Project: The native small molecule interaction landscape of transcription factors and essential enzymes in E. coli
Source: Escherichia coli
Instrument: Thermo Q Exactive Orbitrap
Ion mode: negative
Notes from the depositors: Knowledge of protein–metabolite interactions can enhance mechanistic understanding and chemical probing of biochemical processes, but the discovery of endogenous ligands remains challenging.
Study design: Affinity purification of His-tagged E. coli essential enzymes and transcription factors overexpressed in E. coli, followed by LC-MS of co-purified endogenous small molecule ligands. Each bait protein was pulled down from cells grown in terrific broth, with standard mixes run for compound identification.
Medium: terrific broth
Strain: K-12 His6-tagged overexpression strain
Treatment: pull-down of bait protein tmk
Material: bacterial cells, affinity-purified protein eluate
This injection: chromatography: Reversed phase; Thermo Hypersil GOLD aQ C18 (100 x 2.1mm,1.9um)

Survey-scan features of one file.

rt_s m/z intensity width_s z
509 231.087 3.2e5 135 -
509 345.283 3.1e5 34 1
511 659.401 1.6e5 5 -
512 387.275 2.0e6 35 -
512 219.175 1.9e6 9 1
512 391.234 4.6e5 45 1
512 615.374 2.6e5 5 -
512 327.236 1.4e5 45 -
512 155.001 1.3e5 72 -
513 571.348 1.9e5 5 -
518 432.296 3.2e5 37 1
518 389.272 2.3e5 51 -
519 154.946 5.8e5 29 -
519 339.326 3.7e5 6 -
519 226.986 3.4e5 71 -
519 433.316 2.5e5 44 -
519 447.242 1.9e5 29 -
520 405.286 3.5e7 41 1
520 331.267 5.0e6 44 1
520 407.265 1.6e6 36 1
520 465.252 1.1e6 43 1
520 150.988 8.5e5 51 -
520 403.270 7.3e5 33 1
520 329.251 6.9e5 44 -
520 404.309 5.0e5 39 -
520 419.265 2.6e5 40 -
520 152.967 2.5e5 58 -
520 481.283 2.4e5 58 -
520 449.221 2.3e5 46 -
520 467.231 2.0e5 50 -
520 463.238 1.6e5 31 -
520 387.239 1.5e5 37 -
520 641.572 1.4e5 39 -
522 480.306 9.1e5 58 -
522 483.262 6.6e5 56 -
522 461.294 5.1e5 58 -
522 169.031 4.5e5 55 -
522 507.477 3.7e5 6 -
522 465.270 2.9e5 31 -
522 321.192 2.7e5 10 -
522 108.995 1.7e5 31 -
522 437.240 1.6e5 29 -
522 169.998 1.3e5 42 -
522 401.291 1.3e5 34 -
523 168.998 1.2e6 62 -
523 167.019 8.8e5 66 -
523 478.327 2.3e5 63 -
523 203.092 1.6e5 114 -
523 165.057 1.5e5 29 -
524 239.059 5.0e5 8 -
524 367.197 2.7e5 13 -
525 175.060 1.6e5 109 -
526 503.226 1.3e5 16 -
527 385.295 2.1e5 56 -
530 470.260 1.5e5 44 -
531 403.306 1.9e6 45 -
531 481.302 3.1e5 56 1
531 419.301 2.8e5 45 -
531 462.295 1.8e5 53 -
531 291.144 1.5e5 85 -
532 697.291 4.7e6 5 1
532 681.295 3.2e6 5 1
532 447.133 1.7e6 5 -
532 901.445 9.4e5 5 -
532 477.325 7.2e5 58 -
532 375.257 6.9e5 48 -
532 1041.583 6.1e5 5 -
532 449.294 3.8e5 83 -
532 443.242 3.6e5 53 -
532 501.229 3.1e5 70 -
532 688.491 2.2e5 36 -
532 523.239 2.1e5 55 -
532 467.285 2.0e5 39 -
532 445.240 1.5e5 50 -
537 433.244 1.8e5 63 -
538 391.288 4.8e5 68 -
540 484.264 2.1e5 55 -
540 409.244 1.4e5 39 -
541 140.985 1.0e6 31 -
542 379.268 1.7e5 73 -
545 376.260 1.6e5 38 -
547 140.985 8.8e5 21 -
547 250.144 2.9e5 5 -
547 465.270 2.3e5 15 -
548 453.270 8.9e5 57 -
548 793.568 4.6e5 29 1
548 715.003 4.0e5 32 -
548 371.170 2.0e5 53 -
548 717.569 1.8e5 72 -
549 311.150 1.4e5 95 -
552 728.011 2.0e5 64 -
555 454.272 2.6e5 60 -
555 528.247 1.5e5 53 -
556 265.262 1.9e5 25 -
556 451.549 1.4e5 20 -
557 265.032 1.9e5 53 -
559 511.257 8.0e5 59 1
559 435.260 7.8e5 45 1
559 727.509 2.2e5 58 -
559 701.995 1.8e5 37 -
560 451.035 1.5e5 34 2
560 503.226 1.5e5 24 -
568 825.106 2.9e5 5 -
569 265.036 1.7e5 28 -
569 451.041 1.4e5 12 -
579 611.309 1.6e5 35 -
582 439.246 1.4e5 52 -
583 581.317 1.5e5 15 -
583 279.163 1.4e5 15 -
